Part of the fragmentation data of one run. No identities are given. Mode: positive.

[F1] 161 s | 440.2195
#m/z intensidade
233.0691 100
296.1303 19
181.0946 16
229.1512 16
152.0562 16
250.9476 16
385.9134 15
433.7108 15
234.0670 14
286.1387 14
354.2202 14
413.3683 14
155.0818 14
356.8777 14
437.2740 14
428.7079 14
340.1940 13
257.0714 13

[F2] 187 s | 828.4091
#m/z intensidade
488.2027 100
828.4061 44
242.1508 33
587.2675 31
341.1436 23
471.1882 22
489.1969 19
213.0874 18
244.0954 18
588.2632 17
341.2271 17
259.1054 16
441.2272 14
350.1463 12
453.1651 12
574.1223 12
660.7127 12
243.1491 12

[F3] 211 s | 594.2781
#m/z intensidade
143.1180 100
166.0845 34
120.0772 25
300.1560 25
277.1187 22
231.1029 21
278.1198 19
84.0412 17
86.0916 17
171.1474 15
245.1228 15
329.9910 15
242.0841 15
171.1131 15
213.0869 15
102.0515 15
408.0946 15
441.8539 15

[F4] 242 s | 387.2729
#m/z intensidade
205.1308 100
178.1203 25
206.1340 15
385.2955 5
188.9293 4
115.0369 4
294.9880 4
120.0779 4
63.9221 4
224.0918 4
138.1342 4
382.9113 4
223.1407 3
323.2330 3
172.0453 3
264.9708 3
185.0883 3
233.1306 3

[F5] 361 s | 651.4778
#m/z intensidade
337.2342 100
338.2387 28
371.2121 14
340.2405 11
277.2799 11
260.1617 10
353.2199 10
605.1105 9
339.2409 8
388.2703 8
556.3004 8
649.0774 8
412.6922 8
177.0455 8
298.9993 8
389.0854 8
482.8886 8
195.1741 7

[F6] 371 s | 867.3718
#m/z intensidade
453.1696 100
454.1707 71
455.1679 34
437.1925 16
456.1657 10
394.0425 10
315.0414 9
111.0784 9
307.1808 9
454.1176 8
557.0146 8
375.6766 8
603.5220 8
606.5945 8
103.0012 8
307.2156 8
310.9199 8
471.1980 8

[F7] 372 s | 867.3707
#m/z intensidade
453.1702 100
454.1746 34
455.8645 17
532.0562 13
718.3036 13
455.3893 13
437.1895 13
525.1279 12
604.5400 12
271.1482 12
453.2369 12
293.2125 12
444.8420 12
606.5601 12
296.2394 11
239.2807 11
417.2688 11
437.2735 11

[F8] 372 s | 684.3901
#m/z intensidade
270.1871 100
271.1899 19
272.2001 16
353.2066 5
437.1930 5
438.1958 4
348.8418 4
659.1143 4
558.9914 4
303.0731 4
546.2115 4
158.9649 3
241.1323 3
274.2018 3
280.1877 3

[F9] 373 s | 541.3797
#m/z intensidade
270.1865 100
272.2014 99
271.1902 22
273.2041 19
272.2509 3

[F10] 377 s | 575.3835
#m/z intensidade
288.1954 100
289.1988 28
353.1056 11
276.1661 11
569.8717 11
279.9780 10
375.2797 8
344.1905 8
453.0760 8
312.1688 7
380.1938 7
233.0884 7
477.4317 7
355.1743 7
290.2101 7
337.2375 7
260.1782 7
329.2076 7

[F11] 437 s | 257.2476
#m/z intensidade
175.0621 100
147.0663 46
188.0710 37
186.0555 26
146.0587 20
109.1015 9
202.0820 8
174.0531 8
130.0620 8
189.0816 6
214.1598 5
132.0830 5
161.0482 5
198.9635 4
216.1075 4
147.1210 4
116.0475 4
133.0487 4

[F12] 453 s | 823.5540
#m/z intensidade
527.3185 100
528.3226 24
529.3279 13
450.3754 9
359.2820 8
322.2115 8
526.6536 8
399.1679 7
341.2679 7
549.3030 7
353.0115 7
419.8746 7
629.1577 7
171.1286 7
485.8239 7
515.1937 7
550.3247 7
409.2145 7

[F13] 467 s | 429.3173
#m/z intensidade
429.3190 100
324.3253 52
325.3369 18
151.1506 16
352.2946 14
174.1347 13
187.0349 11
152.0660 11
132.9937 11
154.9475 11
185.0096 11
215.1995 10
373.2222 10
119.0822 10
135.1135 10
213.0760 10
282.2403 10
285.1699 10

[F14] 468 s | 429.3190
#m/z intensidade
429.3195 100
324.3271 36
91.0506 13
195.1160 11
147.0513 10
235.1048 10
159.1127 9
324.2669 9
109.1010 9
343.2232 8
175.0228 8
338.2895 8
278.0388 8
383.2734 8
133.0444 8
103.0657 8
427.1527 8
118.0370 7

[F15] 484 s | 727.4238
#m/z intensidade
727.4225 100
435.3067 24
377.2672 22
239.1608 21
315.1069 18
349.2687 14
581.3705 14
144.0655 13
255.2288 13
725.5184 13
262.9041 12
425.2186 12
355.2865 11
184.0665 11
315.0376 11
402.2741 11
101.0595 10
351.2291 10

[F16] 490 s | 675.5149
#m/z intensidade
377.2668 100
321.2395 74
319.2259 32
322.2473 27
347.2502 22
350.2629 22
363.2560 21
378.2679 20
352.1854 17
265.1744 16
304.2812 16
157.0654 15
560.2783 15
311.2533 15
359.2497 15
266.8830 15
283.0859 14
294.1621 14

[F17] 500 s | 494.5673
#m/z intensidade
494.5669 100
413.3212 19
89.0603 19
98.9838 18
376.2062 16
293.1813 16
251.1169 15
357.2334 15
99.0392 14
242.2868 14
96.0608 14
298.2815 14
307.3161 14
397.3711 14
409.2831 14
273.2007 14
192.0900 13
453.2022 13

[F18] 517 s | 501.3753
#m/z intensidade
501.3800 100
102.1073 12
197.0756 11
142.9462 11
158.0013 11
424.2242 11
199.0423 11
230.1357 11
190.0896 11
80.9453 10
211.1165 10
224.0935 10
257.1186 10
259.2970 10
295.1896 10
124.9358 10
341.2059 10
369.1396 9

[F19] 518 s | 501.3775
#m/z intensidade
501.3751 100
95.0834 11
143.1507 11
185.0857 9
189.1782 9
104.1056 9
499.3730 9
191.1134 8
427.9377 8
223.0176 8
343.1732 8
158.0988 8
385.2763 8
131.0822 8
224.9126 8
229.0845 8
269.1191 8
167.0783 7

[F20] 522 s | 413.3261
#m/z intensidade
413.3260 100
135.1140 17
95.0795 13
153.0544 11
411.4782 10
148.0945 10
149.0467 10
411.3624 9
115.0519 9
97.0963 9
303.2632 9
247.1295 9
89.0567 9
350.2724 9
85.0983 9
226.1545 8
118.0845 8
263.2120 8

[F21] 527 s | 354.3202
#m/z intensidade
172.0735 100
82.9047 56
230.1408 56
121.0996 56
109.0993 51
310.1453 48
135.1183 46
95.0834 40
242.1615 40
298.1992 40
137.1291 39
202.1673 39
163.1193 38
215.1182 38
99.0610 37
214.1135 36
352.1907 36
327.9929 35

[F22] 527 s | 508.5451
#m/z intensidade
508.5425 100
161.0568 13
235.0376 10
321.2954 9
162.0700 9
196.9779 8
498.4847 8
421.2937 8
163.0762 8
354.2305 8
197.0764 7
325.1479 7
164.0677 7
256.2604 7
258.2769 7
300.2003 7
260.1619 7
494.1891 7

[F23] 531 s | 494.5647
#m/z intensidade
494.5647 100
282.1495 9
242.2867 8
361.1956 6
184.0695 5
96.0488 5
167.1316 5
270.3226 5
227.1231 4
377.0398 4
172.1100 4
310.2457 4
93.0643 4
296.1182 4
133.0989 4
179.1114 3
239.0152 3
392.2117 3

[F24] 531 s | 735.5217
#m/z intensidade
184.0731 100
735.5214 71
421.2556 33
185.0726 19
335.2230 13
104.1052 13
85.0704 9
591.5468 8
363.2548 7
405.3383 7
355.2989 7
352.2715 7
405.2983 7
438.2695 7
62.0351 7
311.1567 7
424.2881 7
313.3028 7

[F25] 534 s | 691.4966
#m/z intensidade
691.4969 100
335.2167 27
184.0742 26
377.2715 25
63.8998 13
347.2867 12
375.2862 11
124.0894 11
421.2342 11
330.2027 10
336.2224 10
363.2466 10
90.0591 10
322.2040 9
307.1762 9
365.1357 9
417.2755 9
351.1997 9

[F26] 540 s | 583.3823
#m/z intensidade
583.3824 100
385.2231 30
437.3261 26
239.1629 18
333.2706 13
187.0541 12
386.2207 12
421.2582 12
296.1533 11
422.2518 10
279.1799 10
242.8728 10
115.0710 10
298.3055 10
215.0976 10
193.0085 9
129.0688 9
141.0511 9

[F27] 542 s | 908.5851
#m/z intensidade
575.5033 100
576.5088 65
162.0737 42
339.2881 34
311.2640 31
577.5054 21
345.2602 19
908.5911 18
575.5887 18
482.5480 17
84.0531 16
581.4935 16
523.6052 15
283.0425 15
495.4445 15
468.1814 15
305.9871 14
482.3428 14

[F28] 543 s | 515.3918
#m/z intensidade
515.3939 100
256.2646 13
513.4217 12
266.1384 11
513.3163 11
426.0883 10
214.1073 10
202.1258 10
261.1214 9
95.0851 9
231.1209 9
121.0972 9
220.1499 9
456.3054 9
248.1893 8
109.0987 8
159.1173 8
277.9321 8

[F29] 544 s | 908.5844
#m/z intensidade
575.5048 100
576.5065 59
162.0747 33
577.5051 28
311.2577 22
908.5868 21
339.2882 17
575.5882 15
560.5604 14
576.5806 13
626.2986 13
599.4171 13
546.4468 13
604.5234 13
191.1239 12
163.0835 12
268.9848 12
379.2709 12

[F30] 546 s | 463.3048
#m/z intensidade
463.3036 100
351.1798 19
417.3337 13
180.1484 12
137.0546 11
239.0528 11
461.3219 11
347.1652 11
248.8541 11
125.0714 10
177.1673 10
419.3294 10
182.1067 10
123.0675 10
221.0389 10
365.1669 10
109.1030 9
212.0967 9

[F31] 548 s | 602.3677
#m/z intensidade
602.3664 100
274.1490 56
292.1568 36
431.2242 31
542.3491 29
228.1400 26
490.2365 25
347.1430 21
430.2204 19
124.0907 19
161.9991 17
257.1377 17
293.1551 16
335.1051 16
219.1395 16
246.1482 15
180.9765 15
560.4957 15

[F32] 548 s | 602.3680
#m/z intensidade
602.3671 100
292.1582 33
274.1521 24
542.3550 20
543.3469 19
201.1217 18
430.2241 15
389.2980 14
483.3283 14
150.1287 14
246.1507 14
238.1259 13
80.9543 12
307.3166 12
325.2215 12
557.3381 11
249.1587 11
587.5499 11

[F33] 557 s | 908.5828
#m/z intensidade
575.5035 100
576.5070 68
162.0740 54
908.5778 22
577.5033 21
339.2836 18
403.3083 17
163.0792 15
510.5518 14
334.0862 14
311.2573 14
905.5383 14
305.9770 13
738.5058 12
356.0652 12
576.3367 12
455.2263 11
157.8635 11

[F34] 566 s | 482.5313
#m/z intensidade
482.5298 100
480.5463 32
254.2845 24
258.2728 16
464.5150 15
282.3141 13
403.3690 13
226.2520 12
259.2841 12
239.1788 10
98.0624 10
399.0768 9
324.3597 9
166.0956 9
339.2953 9
219.0750 9
254.3212 9
465.5253 9

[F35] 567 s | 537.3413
#m/z intensidade
264.2670 100
282.2797 26
535.3240 19
265.2698 19
213.0735 17
284.2943 16
252.2674 14
256.2700 11
537.3416 10
99.0887 9
520.5031 9
167.0649 8
535.4536 8
213.0386 8
267.1659 8
521.5164 8
380.3988 7
418.2595 7

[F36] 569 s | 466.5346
#m/z intensidade
466.5356 100
101.0674 20
119.0823 8
124.0929 8
188.0696 8
163.1066 8
110.8415 8
247.2386 8
187.1085 7
311.2629 7
190.1252 7
205.1899 7
228.2817 7
375.3369 7
151.0739 7
270.2223 7
197.0839 7
225.0764 7

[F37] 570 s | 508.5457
#m/z intensidade
508.5470 100
492.5442 17
95.0853 9
256.2597 9
284.2992 8
461.3630 8
461.3075 8
133.0900 8
277.2565 8
349.2249 8
88.0743 7
167.1114 7
191.8391 7
301.1408 7
506.4507 7
374.2205 7
159.0797 7
259.1781 7

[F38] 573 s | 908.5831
#m/z intensidade
575.5023 100
162.0755 54
576.5076 26
339.2870 14
163.0737 13
283.0729 13
164.0066 11
184.0729 11
738.5195 10
908.5884 10
334.0906 10
312.2669 10
577.5124 10
562.3419 10
126.0582 10
445.1350 9
377.1107 9
754.5822 9

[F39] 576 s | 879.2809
#m/z intensidade
471.1062 100
473.1036 47
472.1084 38
474.1053 22
172.1125 8
550.3435 7
284.0079 6
475.0986 5
876.5895 5
120.9639 5
445.2269 4
523.5973 4
420.3759 4
476.8491 4
493.2965 4
550.5027 3
712.3424 3
165.8215 3

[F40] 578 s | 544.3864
#m/z intensidade
225.0740 100
177.0903 82
281.1426 62
208.0664 49
260.1642 47
207.0640 44
482.3977 44
501.3800 43
165.0601 42
156.0704 41
338.2303 41
459.4308 41
119.0626 41
166.0595 40
361.3121 40
258.1320 37
139.0935 36
197.0948 36

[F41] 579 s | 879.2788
#m/z intensidade
471.1047 100
473.1013 63
472.1057 37
471.2397 17
474.1048 16
549.4847 11
415.1751 11
583.3585 11
527.2952 10
219.1696 9
473.1705 9
584.3959 9
738.5067 8
305.9830 8
475.0937 7
472.2406 7
618.5419 7
693.3538 7

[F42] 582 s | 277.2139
#m/z intensidade
175.0644 100
176.0689 47
149.0216 29
188.0726 29
275.1851 24
121.0242 23
147.0656 23
174.0548 21
146.0598 21
202.0848 20
151.0773 17
136.0857 17
142.0632 16
204.0936 16
176.1208 13
191.0526 13
91.0524 13
131.0771 13

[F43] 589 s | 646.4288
#m/z intensidade
644.4114 100
646.4260 66
586.4080 24
205.0868 17
584.3843 17
262.1401 16
228.1421 15
234.1473 15
320.1484 15
293.2150 14
302.1438 14
534.3121 14
586.4740 13
223.0945 12
280.1516 12
283.1172 12
337.2509 11
644.5182 11

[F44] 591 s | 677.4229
#m/z intensidade
677.4294 100
617.4014 19
618.4116 18
675.4625 17
565.2839 16
505.2701 14
675.5239 12
519.4257 11
365.2389 11
375.2906 11
233.0972 10
279.0889 10
127.1451 10
323.1293 10
259.1240 10
566.3080 10
585.9504 10
195.0991 10

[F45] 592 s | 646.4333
#m/z intensidade
644.4160 100
646.4274 86
280.1576 40
223.0984 37
584.3934 30
586.4115 29
235.1691 26
265.1029 25
472.2786 25
643.5542 22
305.2813 20
327.2361 20
234.1568 20
396.2989 20
433.3379 19
207.1428 19
644.5366 19
348.2556 18

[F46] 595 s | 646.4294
#m/z intensidade
646.4293 100
586.4097 32
474.2898 19
234.1466 19
280.1574 17
264.2708 14
262.1443 13
205.0853 12
644.4227 10
535.3130 9
475.2763 9
534.2958 8
526.3849 8
590.4119 7
414.2593 7
305.1727 7
584.3990 7
391.2046 6

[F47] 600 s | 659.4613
#m/z intensidade
659.4601 100
413.2659 23
600.4376 21
260.1696 17
548.3460 14
197.0860 14
325.1371 13
414.3133 13
266.1012 13
443.3188 13
551.3281 13
234.1059 12
225.1898 12
296.1944 12
375.3369 12
120.0779 12
161.1147 12
385.3189 12

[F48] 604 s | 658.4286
#m/z intensidade
658.4280 100
598.4061 18
292.1543 15
599.4174 13
256.1322 12
391.2807 9
546.3068 8
274.1467 7
260.1613 7
426.2633 7
413.2635 6
246.1486 6
310.1670 6
486.2829 6
293.2106 5
487.2903 5
228.1383 5
274.1932 5

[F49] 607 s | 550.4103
#m/z intensidade
248.1283 100
202.1214 44
266.1372 27
249.1310 21
220.1354 20
175.1075 10
508.5408 9
509.5665 9
502.4016 9
203.1178 8
250.1348 7
137.1359 7
80.9612 7
176.1182 7
192.1370 7
199.0812 7
91.0523 7
119.0475 7

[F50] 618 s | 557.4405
#m/z intensidade
557.4376 100
185.1529 19
139.0583 15
550.7206 15
232.9330 13
514.5257 12
350.8409 12
316.9732 12
555.3948 11
286.1912 11
101.0712 11
331.1245 11
109.0613 10
510.4667 10
536.5204 10
249.1265 10
375.2054 10
190.0701 10

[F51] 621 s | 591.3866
#m/z intensidade
591.3864 100
479.2584 29
589.4680 28
193.0480 25
264.2696 23
285.1322 19
589.4370 18
310.3094 17
213.0754 16
589.5458 15
292.3040 15
277.2896 15
165.0568 14
479.3101 14
276.1588 13
211.0606 13
282.2858 13
280.1503 12

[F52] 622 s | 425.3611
#m/z intensidade
425.3613 100
324.3252 13
221.1127 9
106.0863 7
92.0567 6
423.3406 6
335.1412 5
396.4799 5
109.0978 5
309.2762 5
423.1437 5
161.1349 5
251.2397 5
277.2502 5
251.1987 5
97.1001 5
179.1465 5
210.1441 5

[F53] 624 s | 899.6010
#m/z intensidade
899.5989 100
219.1726 22
524.2918 6
220.2055 6
277.1798 6
219.2125 5
446.3797 5
220.1763 5
780.6610 5
284.1631 5
593.3625 5
735.5621 4
810.8383 4
830.7758 4
323.1175 4
420.3094 4
650.7122 4
732.5677 4

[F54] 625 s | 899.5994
#m/z intensidade
899.5994 100
219.1748 14
331.1456 6
622.4232 5
489.3691 5
77.9558 5
304.1522 5
572.0253 5
896.4045 5
233.1359 4
186.1628 4
155.1799 4
220.1789 4
389.1470 4
253.2152 4
473.4203 4
682.4393 4
863.7836 4

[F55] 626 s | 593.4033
#m/z intensidade
593.4031 100
591.3902 47
481.2760 33
479.2599 32
264.2690 30
421.2627 27
477.3200 22
213.0769 20
533.3898 17
193.0468 16
211.0557 15
480.5109 14
590.4449 14
313.2720 13
422.2648 13
511.2086 13
169.0909 12
111.0781 12

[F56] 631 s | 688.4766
#m/z intensidade
269.1027 100
251.0912 78
325.1644 70
688.4740 65
270.1064 51
631.4171 26
233.0810 21
686.4592 18
308.1489 18
550.4948 17
234.1512 16
549.4840 16
632.4249 16
161.0956 14
576.3347 13
234.0817 13
574.3251 11
289.2055 11

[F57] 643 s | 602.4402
#m/z intensidade
225.0740 100
602.4383 99
207.0646 33
600.4236 28
545.3858 28
281.1404 17
490.3151 16
226.0813 16
493.2784 13
161.0563 12
491.3188 10
276.0368 10
549.3461 9
600.4821 9
181.0486 8
83.0966 8
197.0903 8
212.0735 7

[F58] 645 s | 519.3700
#m/z intensidade
519.3679 100
480.5151 47
124.0836 26
517.4233 21
108.0923 21
270.3138 20
407.2436 18
473.3972 17
408.2448 15
249.2688 13
83.0805 13
83.0588 12
109.0949 12
236.1793 12
202.1678 11
207.1757 11
443.2884 11
162.1108 11

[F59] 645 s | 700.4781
#m/z intensidade
700.4805 100
320.1484 25
640.4618 20
184.0709 18
563.5110 15
274.1565 13
427.3055 12
247.0955 9
322.1745 9
293.1378 9
697.3623 8
375.2878 8
564.4977 8
261.1221 8
343.2180 7
698.4943 7
319.2223 7
191.0395 7

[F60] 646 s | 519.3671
#m/z intensidade
519.3682 100
407.2418 33
480.5094 17
124.0863 10
408.2443 7
270.3181 6
121.0996 6
517.4373 6
295.1146 6
149.1244 6
516.5082 6
149.0783 5
296.1158 4
252.0820 4
517.3839 4
126.1408 4
297.0266 4
439.3456 4

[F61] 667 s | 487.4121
#m/z intensidade
487.4132 100
124.0829 54
483.5456 47
269.2500 38
81.0721 37
163.1114 37
285.2537 37
397.3586 36
485.5431 36
228.1102 34
483.3381 34
177.0876 33
265.1419 33
209.1538 33
415.8191 32
130.1526 31
451.8189 31
485.1797 31

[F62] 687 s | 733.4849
#m/z intensidade
733.4844 100
184.0732 76
561.3453 16
279.0864 13
185.0735 13
730.5209 13
673.4595 11
574.3445 11
589.5326 10
590.5257 10
297.0928 10
233.0849 9
317.1434 9
671.1444 9
249.1243 9
311.1084 8
731.5322 8
140.0683 8

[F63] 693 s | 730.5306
#m/z intensidade
184.0692 100
279.0876 95
589.5200 77
730.5256 75
673.4639 52
297.0999 49
556.4171 37
233.0835 37
548.3349 35
372.2503 35
315.2097 34
505.0783 33
247.1632 32
235.0646 32
242.1048 31
561.4644 31
121.1015 31
181.0483 31

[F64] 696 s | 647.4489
#m/z intensidade
647.4465 100
264.2714 38
265.2621 21
108.9574 20
536.3300 17
366.2570 17
339.2907 15
630.5093 14
101.0712 14
587.4226 14
292.2217 14
581.2625 13
264.1587 13
591.4282 13
252.2706 13
283.0789 12
313.2715 12
388.2854 12

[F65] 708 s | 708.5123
#m/z intensidade
663.4524 100
551.3313 70
607.3917 55
664.4569 53
552.3301 42
608.3943 35
495.2629 34
496.2707 22
607.4584 15
439.2097 15
563.5096 14
665.4527 13
564.5130 12
705.5471 12
261.1761 10
609.4043 10
361.2460 9
262.0956 9

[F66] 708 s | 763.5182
#m/z intensidade
184.0721 100
101.0687 88
102.0723 21
643.5444 17
760.5792 12
135.0790 11
493.4050 11
123.0918 11
239.2281 10
463.2100 10
596.3172 10
301.1930 10
320.1491 10
186.0731 9
483.1598 9
105.9124 9
560.8767 9
430.8950 9

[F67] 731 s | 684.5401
#m/z intensidade
225.0727 100
552.3338 21
207.0641 21
189.0654 20
226.0909 19
273.1901 19
664.4628 19
682.5237 18
684.5454 18
289.0632 17
622.3246 17
190.1220 17
654.3485 16
387.0484 16
495.2599 16
133.0623 15
418.1934 15
221.0117 15

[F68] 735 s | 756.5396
#m/z intensidade
756.5361 100
320.1445 30
184.0743 22
697.4792 18
441.2585 16
150.1037 16
155.1106 16
317.1684 16
135.1179 15
697.5212 15
257.1464 14
686.7120 14
179.9824 14
300.9058 14
413.2567 14
674.5976 14
674.7783 14
151.1088 14

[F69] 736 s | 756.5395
#m/z intensidade
756.5351 100
184.0716 37
320.1456 23
322.1577 14
321.1494 12
584.3965 10
590.5345 9
698.5305 9
710.3376 9
304.1528 8
317.6743 8
164.0979 8
247.1570 8
259.1653 8
343.2240 8
124.0838 8
287.1504 8
644.3979 8

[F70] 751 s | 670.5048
#m/z intensidade
670.5007 100
558.3795 15
265.1751 12
559.3869 12
667.4028 11
667.6092 10
337.2389 10
323.3050 9
379.3417 9
166.1009 8
316.1290 8
135.0769 8
139.0846 8
278.1451 8
472.4717 8
629.4335 8
344.2311 8
535.3349 7

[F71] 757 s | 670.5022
#m/z intensidade
670.4996 100
558.3766 24
559.3757 11
446.2490 9
428.2476 8
560.3774 6
603.5358 6
667.4022 5
181.0481 5
371.3875 5
207.1203 5
138.1034 4
561.3837 4
253.1426 4
279.1194 4
283.2660 4
557.0543 4
208.8920 4

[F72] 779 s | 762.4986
#m/z intensidade
184.0721 100
762.4965 59
185.0736 22
760.5801 15
124.9306 14
301.0497 14
758.5519 14
126.8531 13
269.2510 13
283.2617 13
371.1028 12
431.3463 12
619.5189 12
432.1517 11
626.5196 11
702.5890 11
581.4615 11
758.5030 11

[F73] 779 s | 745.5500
#m/z intensidade
603.5331 100
604.5334 36
600.5048 31
606.5569 31
605.5379 29
616.4946 20
699.5018 18
115.9955 15
265.2532 15
698.4775 14
86.0946 13
308.2950 13
481.7901 13
460.2897 13
131.0790 13
145.0875 12
494.2964 12
199.1307 12

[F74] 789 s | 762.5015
#m/z intensidade
184.0736 100
762.5021 58
120.9658 14
760.5831 11
577.5187 9
185.9889 8
185.0726 7
167.9776 6
603.5334 6
506.2638 6
327.2346 5
185.1044 5
111.1116 4
759.6334 4
179.8469 4
454.3157 4
720.4530 4
124.9357 4

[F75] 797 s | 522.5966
#m/z intensidade
522.5981 100
274.0222 12
173.0058 11
351.9065 11
229.9964 10
253.9721 10
424.2314 10
510.0714 10
205.9377 10
122.9658 10
250.8645 10
224.8584 9
440.3282 9
235.8942 9
480.1791 9
150.9648 9
373.3286 9
395.1031 9

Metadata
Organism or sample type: Pseudomonas aeruginosa
MS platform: maXis
Treatment: bicarbonate
Strain: PA14
Title: Bicarbonate and Pseudomonas 3D
Keywords: 3D Microbial culture
